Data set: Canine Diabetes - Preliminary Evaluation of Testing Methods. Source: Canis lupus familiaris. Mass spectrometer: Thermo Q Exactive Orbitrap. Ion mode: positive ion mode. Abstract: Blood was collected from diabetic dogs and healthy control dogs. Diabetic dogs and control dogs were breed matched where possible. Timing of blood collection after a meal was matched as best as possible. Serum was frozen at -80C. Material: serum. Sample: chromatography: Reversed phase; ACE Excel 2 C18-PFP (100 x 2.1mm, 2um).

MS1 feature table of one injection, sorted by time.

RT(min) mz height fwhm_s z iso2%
9.11 82.0221 6.3e5 19 - -
9.11 187.0863 2.6e5 2 - -
9.11 73.5316 1.4e5 4 - -
9.14 329.1563 1.9e5 4 - -
9.15 233.0915 3.9e5 3 - -
9.15 255.9433 1.1e5 52 - -
9.15 91.5044 9.0e4 4 - -
9.16 269.1356 1.6e5 9 - -
9.16 221.1279 1.5e5 3 - -
9.16 77.9985 1.4e5 36 - -
9.16 183.1377 1.2e5 6 - -
9.16 223.1301 1.1e5 7 - -
9.16 277.1038 8.3e4 9 - -
9.16 387.1978 7.7e4 3 - -
9.18 188.0703 3.2e5 3 - -
9.18 177.1271 2.4e5 4 - -
9.18 155.5045 9.9e4 83 - -
9.18 177.1481 8.7e4 4 - -
9.19 167.0699 2.2e5 3 - -
9.19 83.5169 2.2e5 5 - -
9.19 265.0813 1.3e5 3 - -
9.19 184.0572 1.3e5 2 - -
9.19 199.1304 1.2e5 5 - -
9.19 73.5316 1.2e5 11 - -
9.19 321.1442 1.0e5 2 - -
9.19 195.1375 9.6e4 3 - -
9.20 102.0063 3.2e5 25 - -
9.20 202.1433 2.2e5 3 - -
9.22 171.1012 5.3e5 4 - -
9.22 82.5371 3.6e5 4 - -
9.22 189.1118 3.1e5 4 - -
9.22 175.5727 2.8e5 4 - -
9.22 143.1064 1.3e5 20 - -
9.22 125.0960 1.3e5 5 - -
9.22 268.0850 1.2e5 3 - -
9.22 219.1376 9.5e4 3 - -
9.22 134.5460 9.2e4 3 - -
9.22 251.1848 7.6e4 3 - -
9.23 242.0475 1.6e5 4 - -
9.23 208.1305 1.4e5 12 - -
